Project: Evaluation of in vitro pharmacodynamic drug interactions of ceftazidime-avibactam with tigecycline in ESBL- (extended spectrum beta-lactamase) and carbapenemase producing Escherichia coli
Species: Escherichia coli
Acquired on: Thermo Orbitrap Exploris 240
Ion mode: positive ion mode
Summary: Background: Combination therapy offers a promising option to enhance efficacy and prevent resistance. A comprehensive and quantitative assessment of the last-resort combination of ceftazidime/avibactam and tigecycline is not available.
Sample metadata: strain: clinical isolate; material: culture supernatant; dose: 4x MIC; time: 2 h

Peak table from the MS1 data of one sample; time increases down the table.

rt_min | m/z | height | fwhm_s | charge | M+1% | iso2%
6.32 | 487.195 | 1.0e6 | 13 | 1 | 30 | -
6.32 | 471.221 | 9.8e5 | 14 | - | - | -
6.32 | 431.250 | 9.7e5 | 8 | 1 | 20 | -
6.32 | 399.224 | 8.4e5 | 12 | - | - | -
6.32 | 195.087 | 7.2e5 | 7 | - | - | -
6.32 | 328.223 | 7.0e5 | 6 | - | - | -
6.34 | 449.239 | 6.6e6 | 11 | 1 | 25 | -
6.34 | 215.144 | 1.6e6 | 9 | - | - | -
6.35 | 145.108 | 6.1e6 | 6 | 1 | 6 | -
6.35 | 120.081 | 5.4e6 | 34 | - | - | -
6.35 | 226.130 | 4.5e6 | 7 | 1 | 10 | -
6.35 | 582.324 | 3.5e6 | 9 | 1 | 31 | 5
6.35 | 172.097 | 2.4e6 | 7 | - | - | -
6.35 | 74.060 | 2.0e6 | 6 | - | - | -
6.35 | 462.234 | 1.3e6 | 7 | - | - | -
6.35 | 216.136 | 1.2e6 | 11 | - | - | -
6.35 | 215.133 | 1.1e6 | 14 | - | - | -
6.35 | 191.118 | 9.5e5 | 6 | - | - | -
6.35 | 217.146 | 8.5e5 | 7 | - | - | -
6.35 | 238.120 | 7.4e5 | 6 | - | - | -
6.35 | 86.095 | 6.4e5 | 10 | - | - | -
6.35 | 604.306 | 5.9e5 | 11 | 1 | 48 | -
6.37 | 320.171 | 6.0e6 | 7 | 1 | 14 | 5
6.37 | 719.417 | 4.9e6 | 6 | 1 | 41 | 11
6.37 | 491.250 | 4.7e6 | 7 | 1 | 30 | -
6.37 | 574.344 | 3.8e6 | 8 | 1 | 28 | 10
6.37 | 243.134 | 3.6e6 | 25 | 1 | 16 | -
6.37 | 441.234 | 3.1e6 | 20 | 1 | 24 | -
6.37 | 157.097 | 1.2e6 | 11 | - | - | -
6.37 | 472.276 | 1.0e6 | 9 | - | - | -
6.37 | 757.373 | 8.4e5 | 7 | 1 | 38 | -
6.37 | 194.081 | 6.5e5 | 5 | - | - | -
6.37 | 645.417 | 6.5e5 | 7 | 1 | 31 | -
6.38 | 398.168 | 7.0e6 | 7 | 1 | 19 | 7
6.38 | 382.194 | 6.5e6 | 7 | 1 | 18 | -
6.38 | 130.050 | 2.6e6 | 9 | - | - | -
6.38 | 380.193 | 2.5e6 | 8 | 1 | 22 | -
6.38 | 233.141 | 1.8e6 | 7 | - | - | -
6.38 | 741.399 | 1.6e6 | 7 | 1 | 48 | -
6.38 | 257.149 | 1.4e6 | 60 | - | - | -
6.38 | 638.339 | 1.4e6 | 7 | 1 | 33 | -
6.38 | 444.245 | 1.2e6 | 9 | 1 | 21 | -
6.38 | 212.037 | 1.2e6 | 6 | - | - | -
6.38 | 288.191 | 1.0e6 | 20 | 1 | 21 | -
6.38 | 415.266 | 8.0e5 | 6 | - | - | -
6.40 | 146.092 | 4.5e6 | 3 | - | - | -
6.40 | 592.354 | 1.0e6 | 6 | 1 | 29 | -
6.40 | 102.055 | 8.1e5 | 20 | - | - | -
6.40 | 554.318 | 6.7e5 | 16 | - | - | -
6.40 | 169.133 | 6.6e5 | 11 | - | - | -
6.42 | 74.060 | 2.8e6 | 8 | - | - | -
6.42 | 465.292 | 5.9e5 | 8 | - | - | -
6.43 | 281.149 | 4.4e6 | 7 | 1 | 14 | -
6.43 | 255.131 | 4.4e6 | 9 | 1 | 11 | -
6.43 | 234.146 | 2.2e6 | 11 | - | - | -
6.43 | 126.077 | 1.9e6 | 7 | - | - | -
6.43 | 271.105 | 1.4e6 | 8 | - | - | -
6.43 | 74.059 | 9.7e5 | 11 | - | - | -
6.43 | 97.076 | 7.2e5 | 13 | - | - | -
6.45 | 366.202 | 1.2e6 | 7 | 1 | 23 | -
6.46 | 187.144 | 5.5e6 | 13 | 1 | 11 | -
6.46 | 414.167 | 9.2e5 | 5 | - | - | -
6.46 | 397.255 | 8.4e5 | 12 | 1 | 22 | -
6.46 | 430.141 | 6.8e5 | 6 | - | - | -
6.48 | 346.197 | 1.4e6 | 13 | - | - | -
6.48 | 530.318 | 7.4e5 | 20 | 1 | 30 | -
6.51 | 320.197 | 7.7e6 | 15 | 1 | 20 | -
6.51 | 195.087 | 2.0e6 | 23 | - | - | -
6.51 | 456.245 | 1.7e6 | 8 | 1 | 23 | -
6.51 | 415.255 | 8.4e5 | 10 | 1 | 21 | -
6.52 | 521.271 | 2.1e6 | 6 | 1 | 23 | -
6.52 | 313.121 | 1.1e6 | 6 | - | - | -
6.52 | 419.250 | 1.1e6 | 6 | 1 | 13 | -
6.52 | 488.253 | 9.4e5 | 18 | 1 | 28 | -
6.52 | 556.333 | 8.4e5 | 10 | - | - | -
6.52 | 387.260 | 8.3e5 | 7 | 1 | 22 | -
6.52 | 301.175 | 6.4e5 | 7 | - | - | -
6.54 | 314.218 | 7.2e6 | 22 | 1 | 16 | -
6.54 | 376.186 | 2.6e6 | 7 | 1 | 20 | -
6.54 | 148.097 | 1.5e6 | 17 | - | - | -
6.54 | 76.094 | 1.3e6 | 6 | - | - | -
6.54 | 462.232 | 1.0e6 | 9 | 1 | 21 | -
6.54 | 432.153 | 1.0e6 | 7 | - | - | -
6.54 | 199.108 | 9.1e5 | 15 | - | - | -
6.54 | 478.206 | 7.4e5 | 8 | - | - | -
6.54 | 598.318 | 7.1e5 | 9 | 1 | 34 | -
6.55 | 416.179 | 1.3e6 | 6 | 1 | 34 | -
6.55 | 241.155 | 9.7e5 | 34 | - | - | -
6.58 | 331.197 | 4.5e6 | 7 | 1 | 16 | -
6.58 | 412.182 | 1.8e6 | 7 | 1 | 21 | -
6.58 | 455.250 | 1.3e6 | 9 | 1 | 23 | -
6.58 | 529.261 | 1.2e6 | 6 | - | - | -
6.58 | 353.179 | 1.1e6 | 7 | - | - | -
6.58 | 369.153 | 1.0e6 | 8 | - | - | -
6.58 | 175.108 | 8.2e5 | 10 | - | - | -
6.58 | 500.307 | 6.8e5 | 12 | - | - | -
6.58 | 434.164 | 6.2e5 | 7 | - | - | -
6.58 | 305.171 | 5.8e5 | 5 | - | - | -
6.60 | 448.276 | 2.2e6 | 6 | 1 | 20 | -
6.60 | 245.161 | 1.9e6 | 7 | - | - | -
